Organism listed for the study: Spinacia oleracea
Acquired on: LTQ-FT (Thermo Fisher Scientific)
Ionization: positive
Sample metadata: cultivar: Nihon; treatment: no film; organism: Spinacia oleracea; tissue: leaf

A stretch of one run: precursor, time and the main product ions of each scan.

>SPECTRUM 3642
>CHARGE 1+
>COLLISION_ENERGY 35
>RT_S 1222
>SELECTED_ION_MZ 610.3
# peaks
- 174.1/3
- 195.1/17
- 224.1/3
- 236.1/9
- 336.2/2
- 348.2/2
- 365.2/14
- 366.3/6
- 368.2/12
- 369.3/2
- 380.2/2
- 397.2/98
- 398.3/25
- 404.2/2
- 413.2/2
- 434.2/3
- 436.0/14
- 437.1/2
- 448.2/100
- 449.3/23
- 577.3/24
- 578.3/7
- 591.3/2
- 592.2/3

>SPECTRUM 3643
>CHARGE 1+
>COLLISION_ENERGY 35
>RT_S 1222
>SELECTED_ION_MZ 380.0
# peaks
- 310.2/14
- 311.2/42
- 312.0/100

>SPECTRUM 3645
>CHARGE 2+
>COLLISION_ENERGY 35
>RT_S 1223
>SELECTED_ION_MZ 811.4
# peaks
- 308.3/2
- 666.0/23
- 667.1/3
- 680.0/61
- 680.9/14
- 722.3/5
- 723.0/13
- 727.7/4
- 728.5/4
- 736.6/100
- 737.3/18
- 737.9/2
- 780.2/3
- 788.1/18
- 789.0/3
- 793.1/8
- 793.9/4
- 994.4/5
- 995.4/3
- 1065.4/8
- 1066.5/7
- 1164.5/17
- 1165.5/14
- 1166.5/5
- 1221.5/8
- 1222.5/10
- 1223.5/4
- 1359.6/2

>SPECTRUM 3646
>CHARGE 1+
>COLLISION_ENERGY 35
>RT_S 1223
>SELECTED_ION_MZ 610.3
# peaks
- 174.2/4
- 195.1/18
- 224.2/3
- 236.2/10
- 336.2/2
- 365.2/15
- 366.2/5
- 368.2/11
- 369.2/2
- 397.2/96
- 398.2/21
- 434.2/3
- 436.1/13
- 448.2/100
- 449.2/21
- 577.2/21
- 578.3/8
- 592.3/3

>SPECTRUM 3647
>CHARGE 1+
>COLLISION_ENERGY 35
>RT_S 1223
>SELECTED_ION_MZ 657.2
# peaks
- 209.2/6
- 285.2/16
- 304.1/33
- 318.1/5
- 333.1/40
- 334.1/11
- 360.0/9
- 372.2/9
- 372.9/17
- 481.1/14
- 495.0/7
- 515.5/15
- 521.2/8
- 524.5/14
- 528.6/5
- 540.4/17
- 575.7/24
- 581.2/19
- 607.5/19
- 611.3/12
- 624.9/28
- 627.0/10
- 629.6/10
- 633.5/34
- 639.1/100
- 640.4/18

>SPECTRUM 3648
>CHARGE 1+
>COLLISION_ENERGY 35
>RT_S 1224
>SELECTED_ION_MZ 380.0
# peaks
- 310.0/7
- 311.0/25
- 312.0/100

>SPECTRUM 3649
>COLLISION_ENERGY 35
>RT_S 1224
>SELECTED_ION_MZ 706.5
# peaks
- 396.4/23
- 593.9/27
- 595.1/24
- 607.0/100
- 612.1/31
- 631.2/27
- 654.1/36
- 682.3/42
- 683.5/48
- 684.3/29
- 687.7/26
- 689.1/40
- 690.7/30

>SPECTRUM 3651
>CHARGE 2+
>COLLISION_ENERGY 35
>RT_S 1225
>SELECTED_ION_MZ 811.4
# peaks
- 308.2/2
- 421.2/2
- 666.0/21
- 666.9/5
- 671.1/2
- 680.0/63
- 680.9/15
- 714.0/2
- 722.6/18
- 723.5/4
- 727.5/5
- 728.5/4
- 736.6/100
- 737.5/17
- 788.1/18
- 788.9/3
- 793.1/5
- 794.0/7
- 994.4/5
- 995.5/3
- 1065.4/9
- 1066.4/7
- 1164.5/18
- 1165.5/15
- 1166.5/4
- 1221.5/9
- 1222.5/9
- 1223.5/3

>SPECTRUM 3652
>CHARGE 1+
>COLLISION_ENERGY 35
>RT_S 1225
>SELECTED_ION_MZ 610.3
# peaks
- 174.2/3
- 192.1/2
- 195.2/16
- 224.2/3
- 236.2/9
- 336.1/2
- 365.3/12
- 366.3/5
- 368.2/13
- 369.3/3
- 397.2/100
- 398.3/25
- 434.1/3
- 436.2/12
- 437.3/3
- 448.2/98
- 449.3/22
- 577.2/22
- 578.2/8
- 591.2/3
- 592.2/3

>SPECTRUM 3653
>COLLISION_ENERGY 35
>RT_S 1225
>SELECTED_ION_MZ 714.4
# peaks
- 678.4/70
- 685.7/50
- 689.4/46
- 692.5/37
- 695.4/66
- 696.9/100

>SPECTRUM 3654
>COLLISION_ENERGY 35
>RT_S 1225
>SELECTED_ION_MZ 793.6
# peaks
- 747.5/31
- 751.9/18
- 753.7/32
- 764.4/31
- 774.5/100

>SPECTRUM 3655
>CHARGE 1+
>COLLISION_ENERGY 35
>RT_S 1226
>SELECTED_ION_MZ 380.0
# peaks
- 310.0/4
- 311.1/19
- 312.0/100

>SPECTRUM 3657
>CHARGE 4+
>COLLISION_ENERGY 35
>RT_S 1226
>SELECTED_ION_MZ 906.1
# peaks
- 841.4/9
- 877.9/7
- 890.6/8
- 983.3/7
- 996.2/7
- 1000.4/7
- 1039.1/10
- 1067.2/9
- 1072.8/10
- 1082.0/23
- 1082.7/14
- 1088.4/49
- 1089.3/10
- 1106.2/6
- 1109.8/12
- 1115.1/22
- 1115.8/40
- 1121.3/100
- 1122.2/20
- 1125.4/7
- 1126.5/15
- 1132.3/16
- 1153.9/7
- 1158.8/14
- 1159.9/12
- 1164.3/24
- 1165.3/11
- 1170.4/23

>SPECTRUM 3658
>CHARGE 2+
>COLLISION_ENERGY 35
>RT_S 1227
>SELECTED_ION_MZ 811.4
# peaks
- 308.2/5
- 666.1/33
- 667.0/5
- 680.0/100
- 680.8/15
- 681.4/3
- 722.6/26
- 723.5/5
- 727.6/10
- 728.4/4
- 736.3/83
- 737.0/73
- 737.9/3
- 787.8/12
- 788.5/14
- 793.1/12
- 793.9/6
- 994.4/7
- 995.4/4
- 1065.4/13
- 1066.4/8
- 1164.4/27
- 1165.4/21
- 1166.5/6
- 1221.5/15
- 1222.5/12
- 1223.5/4
- 1358.5/3

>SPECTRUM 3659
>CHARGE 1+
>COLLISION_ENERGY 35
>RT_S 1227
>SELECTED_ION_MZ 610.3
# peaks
- 174.2/4
- 192.0/2
- 195.1/16
- 224.2/3
- 236.1/9
- 336.2/3
- 348.3/2
- 365.2/13
- 366.2/4
- 368.2/11
- 397.2/98
- 398.3/25
- 434.3/3
- 436.1/12
- 437.0/2
- 448.1/100
- 449.2/22
- 577.2/22
- 578.3/8
- 591.4/3
- 592.3/4

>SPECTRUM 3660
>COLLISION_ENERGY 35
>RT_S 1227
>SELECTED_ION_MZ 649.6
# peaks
- 289.1/9
- 360.2/11
- 561.2/30
- 623.4/21
- 633.7/100
- 634.7/14

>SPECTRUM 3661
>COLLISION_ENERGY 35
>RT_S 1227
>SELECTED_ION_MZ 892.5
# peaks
- 360.1/27
- 833.7/27
- 837.4/24
- 847.3/39
- 854.4/27
- 856.6/38
- 864.2/25
- 866.9/29
- 868.9/100
- 870.9/92
- 871.9/25

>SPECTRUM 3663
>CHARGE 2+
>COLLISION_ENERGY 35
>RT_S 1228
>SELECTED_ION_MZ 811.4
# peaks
- 308.2/2
- 657.9/3
- 666.1/25
- 666.9/3
- 671.6/3
- 680.0/66
- 680.8/14
- 722.6/21
- 723.6/3
- 727.5/7
- 728.3/3
- 736.6/100
- 737.5/17
- 780.2/3
- 787.8/11
- 788.6/8
- 792.7/3
- 793.5/12
- 994.3/5
- 995.4/3
- 1065.4/8
- 1066.4/6
- 1067.6/2
- 1164.5/20
- 1165.5/13
- 1166.5/4
- 1221.4/12
- 1222.5/7

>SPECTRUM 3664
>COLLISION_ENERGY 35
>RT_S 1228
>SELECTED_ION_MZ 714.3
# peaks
- 360.0/50
- 643.6/40
- 685.5/51
- 690.8/57
- 697.1/100

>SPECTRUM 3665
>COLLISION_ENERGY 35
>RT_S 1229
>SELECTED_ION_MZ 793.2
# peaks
- 747.7/82
- 750.7/54
- 761.8/39
- 764.2/41
- 768.8/40
- 771.2/44
- 774.3/100

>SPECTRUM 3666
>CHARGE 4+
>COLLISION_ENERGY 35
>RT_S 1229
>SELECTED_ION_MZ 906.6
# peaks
- 866.9/9
- 874.3/8
- 878.2/18
- 994.2/9
- 1076.4/7
- 1077.9/11
- 1082.6/25
- 1083.6/9
- 1086.0/7
- 1088.1/12
- 1088.8/9
- 1109.4/17
- 1110.1/8
- 1115.1/21
- 1115.7/31
- 1120.6/11
- 1121.4/100
- 1122.1/24
- 1126.0/7
- 1131.6/8
- 1132.5/18
- 1147.6/7
- 1158.4/7
- 1159.5/23
- 1164.6/19
- 1168.9/8
- 1170.0/9
- 1170.9/7

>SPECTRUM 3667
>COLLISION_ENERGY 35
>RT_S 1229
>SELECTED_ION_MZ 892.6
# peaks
- 359.9/30
- 747.8/45
- 854.5/30
- 865.3/28
- 868.9/63
- 871.0/100

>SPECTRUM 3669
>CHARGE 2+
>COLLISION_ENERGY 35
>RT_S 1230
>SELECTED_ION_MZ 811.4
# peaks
- 308.2/4
- 538.3/3
- 657.5/3
- 665.8/11
- 666.4/17
- 671.1/2
- 680.1/69
- 680.9/14
- 722.6/18
- 723.5/4
- 727.7/5
- 736.5/100
- 737.5/19
- 780.0/2
- 787.8/6
- 788.4/14
- 793.1/8
- 794.0/5
- 994.4/4
- 995.4/3
- 1065.4/9
- 1066.5/6
- 1164.5/21
- 1165.5/15
- 1166.5/5
- 1221.4/10
- 1222.5/10
- 1223.5/3

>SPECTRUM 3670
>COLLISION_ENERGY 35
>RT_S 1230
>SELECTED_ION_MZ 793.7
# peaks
- 747.2/29
- 750.7/48
- 764.4/25
- 772.3/49
- 774.4/100
- 775.1/22

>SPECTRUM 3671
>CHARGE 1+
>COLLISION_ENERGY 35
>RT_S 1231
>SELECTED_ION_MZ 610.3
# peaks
- 174.2/4
- 195.2/19
- 224.2/3
- 236.2/10
- 336.2/2
- 348.1/2
- 365.2/14
- 366.3/5
- 368.2/11
- 397.2/100
- 398.2/21
- 404.1/2
- 413.2/2
- 434.2/3
- 436.2/13
- 437.2/2
- 448.2/100
- 449.3/25
- 577.2/23
- 578.2/10
- 591.2/2
- 592.2/4

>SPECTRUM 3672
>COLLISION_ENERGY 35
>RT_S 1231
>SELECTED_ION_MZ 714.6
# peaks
- 634.0/19
- 643.7/23
- 654.1/20
- 678.5/26
- 685.2/20
- 695.4/28
- 697.1/100

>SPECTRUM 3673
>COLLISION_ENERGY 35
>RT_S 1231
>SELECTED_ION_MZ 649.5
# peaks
- 360.1/11
- 560.9/11
- 611.6/22
- 632.1/27
- 634.0/100
- 637.1/11

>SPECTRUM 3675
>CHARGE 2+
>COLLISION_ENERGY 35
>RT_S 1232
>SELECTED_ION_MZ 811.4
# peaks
- 308.3/3
- 456.2/2
- 666.0/18
- 666.9/5
- 671.5/3
- 679.7/31
- 680.4/55
- 681.5/3
- 722.3/9
- 723.0/13
- 727.7/3
- 736.6/100
- 737.5/16
- 788.0/16
- 789.0/5
- 793.2/10
- 794.2/4
- 994.4/4
- 995.5/2
- 1065.4/9
- 1066.5/6
- 1164.4/20
- 1165.4/16
- 1166.5/5
- 1221.4/10
- 1222.4/7
- 1223.5/3

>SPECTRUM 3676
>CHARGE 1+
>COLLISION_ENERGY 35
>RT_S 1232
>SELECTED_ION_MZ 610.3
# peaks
- 174.2/4
- 192.2/2
- 195.2/18
- 196.2/2
- 224.1/3
- 236.2/9
- 336.1/2
- 348.2/2
- 365.1/14
- 366.2/5
- 368.1/12
- 369.3/3
- 380.2/3
- 397.2/97
- 398.2/25
- 434.2/2
- 436.2/12
- 437.2/2
- 448.2/100
- 449.2/24
- 577.2/19
- 578.3/10
- 591.2/2
- 592.2/3

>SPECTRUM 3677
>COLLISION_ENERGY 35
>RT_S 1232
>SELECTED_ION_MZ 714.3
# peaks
- 360.1/37
- 561.0/54
- 643.8/35
- 685.6/36
- 695.4/38
- 697.0/100
- 697.8/39

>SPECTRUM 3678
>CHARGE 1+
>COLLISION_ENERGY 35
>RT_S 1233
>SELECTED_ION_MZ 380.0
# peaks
- 310.0/8
- 311.0/27
- 311.9/100

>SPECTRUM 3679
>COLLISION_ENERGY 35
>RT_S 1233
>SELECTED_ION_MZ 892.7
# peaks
- 360.1/37
- 747.6/53
- 847.7/33
- 854.4/61
- 866.3/44
- 868.8/43
- 870.8/100
- 873.9/35
- 877.1/29

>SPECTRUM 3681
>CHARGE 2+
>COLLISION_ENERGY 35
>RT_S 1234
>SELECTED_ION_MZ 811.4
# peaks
- 308.2/3
- 666.1/25
- 666.9/8
- 680.1/64
- 680.9/19
- 722.6/16
- 723.4/5
- 727.8/6
- 728.6/3
- 736.6/100
- 737.5/21
- 788.2/20
- 788.9/5
- 793.1/6
- 794.0/5
- 994.3/5
- 995.3/4
- 1065.4/7
- 1066.4/9
- 1137.5/2
- 1164.4/14
- 1165.5/22
- 1166.5/7
- 1221.4/8
- 1222.5/11
- 1223.4/3

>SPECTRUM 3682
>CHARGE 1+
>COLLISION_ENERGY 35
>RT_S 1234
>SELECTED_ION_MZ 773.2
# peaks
- 271.0/2
- 302.1/6
- 317.1/100
- 359.2/4
- 449.1/8
- 461.2/2
- 479.1/11
- 611.1/3
- 640.7/8
- 686.8/2
- 750.8/2

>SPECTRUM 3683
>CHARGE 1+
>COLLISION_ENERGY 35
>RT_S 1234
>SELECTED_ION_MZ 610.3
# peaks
- 174.1/3
- 192.2/2
- 195.1/16
- 224.3/3
- 236.2/9
- 348.2/3
- 365.2/13
- 366.2/5
- 368.2/11
- 369.3/2
- 397.2/100
- 398.2/26
- 434.1/3
- 436.1/12
- 437.2/3
- 448.1/97
- 449.2/23
- 577.2/24
- 578.2/10
- 591.2/2
- 592.2/4

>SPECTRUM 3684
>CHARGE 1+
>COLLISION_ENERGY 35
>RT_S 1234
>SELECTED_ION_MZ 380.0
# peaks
- 310.1/12
- 311.1/42
- 311.9/100

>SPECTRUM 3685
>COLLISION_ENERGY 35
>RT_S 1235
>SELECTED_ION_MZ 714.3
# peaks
- 561.0/43
- 643.5/39
- 678.4/35
- 685.5/67
- 695.3/36
- 697.0/100

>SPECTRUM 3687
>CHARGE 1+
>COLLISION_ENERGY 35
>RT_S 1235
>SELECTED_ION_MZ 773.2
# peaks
- 302.1/11
- 317.2/100
- 359.1/8
- 449.1/9
- 461.1/5
- 478.9/8
- 593.1/2
- 611.0/6
- 641.0/12

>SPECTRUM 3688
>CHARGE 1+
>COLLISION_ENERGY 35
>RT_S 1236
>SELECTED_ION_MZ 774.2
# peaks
- 254.4/7
- 317.2/100
- 318.3/67
- 332.4/13
- 350.2/9
- 397.4/7
- 448.2/9
- 449.1/11
- 450.3/14
- 453.3/9
- 491.0/9
- 504.0/14
- 554.6/8
- 573.0/12
- 590.9/17
- 598.2/39
- 606.9/23
- 610.8/15
- 612.2/33
- 636.0/9
- 641.8/12
- 660.3/17
- 730.4/14
- 732.3/14
- 741.3/7
- 746.9/25
- 754.4/18
- 755.3/12

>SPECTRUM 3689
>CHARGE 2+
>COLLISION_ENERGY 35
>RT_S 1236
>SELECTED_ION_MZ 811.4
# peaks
- 308.2/4
- 538.2/2
- 665.7/9
- 666.5/18
- 671.4/2
- 680.0/64
- 680.9/11
- 681.5/3
- 722.7/19
- 723.4/3
- 727.7/6
- 728.4/4
- 736.6/100
- 737.4/20
- 787.8/8
- 788.6/13
- 793.1/7
- 794.0/5
- 994.4/6
- 1065.4/9
- 1066.3/7
- 1067.3/2
- 1164.5/16
- 1165.5/16
- 1166.5/4
- 1221.5/8
- 1222.5/9
- 1223.4/3

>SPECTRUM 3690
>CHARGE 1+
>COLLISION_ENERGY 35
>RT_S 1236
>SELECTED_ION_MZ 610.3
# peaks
- 174.1/3
- 192.1/2
- 195.1/18
- 196.1/2
- 224.2/4
- 236.2/9
- 336.2/2
- 348.1/2
- 365.2/13
- 366.2/6
- 368.2/11
- 369.2/2
- 380.1/2
- 397.2/100
- 398.2/28
- 404.2/2
- 413.2/2
- 434.3/3
- 436.1/15
- 437.2/3
- 448.2/99
- 449.3/25
- 577.2/24
- 578.3/9
- 592.2/3

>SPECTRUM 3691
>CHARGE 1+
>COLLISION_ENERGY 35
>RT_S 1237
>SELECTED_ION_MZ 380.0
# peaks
- 310.1/9
- 311.1/33
- 311.9/100

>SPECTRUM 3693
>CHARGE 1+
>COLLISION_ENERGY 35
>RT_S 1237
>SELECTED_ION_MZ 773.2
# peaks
- 302.1/11
- 317.1/100
- 359.1/6
- 449.1/6
- 461.1/3
- 479.0/8
- 610.9/3
- 641.0/7

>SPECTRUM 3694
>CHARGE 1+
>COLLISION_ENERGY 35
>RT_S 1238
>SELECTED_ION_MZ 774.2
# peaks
- 257.1/27
- 278.2/9
- 301.4/15
- 317.1/100
- 318.1/73
- 359.3/30
- 405.7/12
- 416.2/13
- 430.9/17
- 450.1/14
- 461.2/21
- 479.8/12
- 489.1/11
- 516.7/24
- 546.1/12
- 588.2/14
- 612.1/15
- 640.9/15
- 642.2/12
- 653.3/25
- 661.4/25
- 684.7/18
- 694.4/23
- 705.8/19
- 714.2/19
- 716.2/19
- 742.6/14
- 756.2/20

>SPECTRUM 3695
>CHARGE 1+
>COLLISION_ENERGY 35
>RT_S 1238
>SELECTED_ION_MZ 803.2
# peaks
- 317.1/2
- 331.0/3
- 332.1/10
- 347.2/100
- 389.1/9
- 479.2/6
- 491.1/3
- 509.0/5
- 670.8/6
- 736.6/3

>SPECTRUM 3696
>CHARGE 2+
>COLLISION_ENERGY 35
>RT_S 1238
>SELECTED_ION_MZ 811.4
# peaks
- 308.2/3
- 439.2/2
- 538.3/2
- 666.0/24
- 667.0/4
- 680.0/69
- 680.9/12
- 722.4/11
- 723.2/11
- 727.6/7
- 728.4/2
- 736.5/100
- 737.3/17
- 787.9/8
- 788.5/11
- 792.7/4
- 793.4/7
- 794.1/3
- 994.4/4
- 995.4/3
- 1065.4/10
- 1066.4/5
- 1164.4/20
- 1165.4/14
- 1166.5/4
- 1221.5/10
- 1222.5/8
- 1223.5/3

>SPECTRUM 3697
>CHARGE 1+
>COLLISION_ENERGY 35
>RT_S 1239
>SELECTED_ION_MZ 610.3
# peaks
- 174.2/3
- 192.1/2
- 195.1/17
- 196.2/2
- 224.2/3
- 236.2/8
- 336.3/2
- 348.3/2
- 365.2/15
- 366.2/4
- 368.2/14
- 397.2/99
- 398.3/23
- 434.2/3
- 436.1/13
- 437.2/3
- 448.2/100
- 449.1/22
- 577.2/23
- 578.3/8
- 591.2/2
- 592.2/2

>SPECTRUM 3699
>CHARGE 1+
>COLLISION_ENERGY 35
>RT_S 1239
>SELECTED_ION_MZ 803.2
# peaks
- 331.0/2
- 332.1/12
- 347.1/100
- 389.2/11
- 479.1/6
- 491.1/3
- 509.0/6
- 641.1/5
- 670.9/7

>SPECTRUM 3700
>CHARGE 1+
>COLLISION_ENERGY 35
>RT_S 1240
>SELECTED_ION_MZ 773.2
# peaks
- 302.1/11
- 317.1/100
- 359.1/7
- 449.1/11
- 461.1/8
- 479.0/11
- 494.8/3
- 610.9/4
- 640.8/6
- 719.8/2
- 737.2/3

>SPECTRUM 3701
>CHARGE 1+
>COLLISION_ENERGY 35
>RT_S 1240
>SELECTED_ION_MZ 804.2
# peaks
- 331.3/4
- 332.1/12
- 347.1/100
- 389.2/10
- 479.0/11
- 491.1/4
- 509.0/9
- 641.0/7
- 670.8/9
- 729.4/2

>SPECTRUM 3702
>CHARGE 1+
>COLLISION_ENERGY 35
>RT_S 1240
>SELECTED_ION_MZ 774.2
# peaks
- 302.1/15
- 303.1/14
- 317.1/100
- 318.1/69
- 359.3/12
- 360.2/10
- 378.2/8
- 449.0/21
- 450.0/7
- 461.0/8
- 464.4/15
- 479.1/15
- 480.2/20
- 528.4/21
- 594.0/9
- 598.5/17
- 642.0/22
- 653.6/12
- 671.9/8
- 714.2/45
- 715.0/29
- 716.6/9
- 727.0/13
- 739.3/35
- 745.0/14
- 746.1/10
- 749.7/12
- 756.2/11
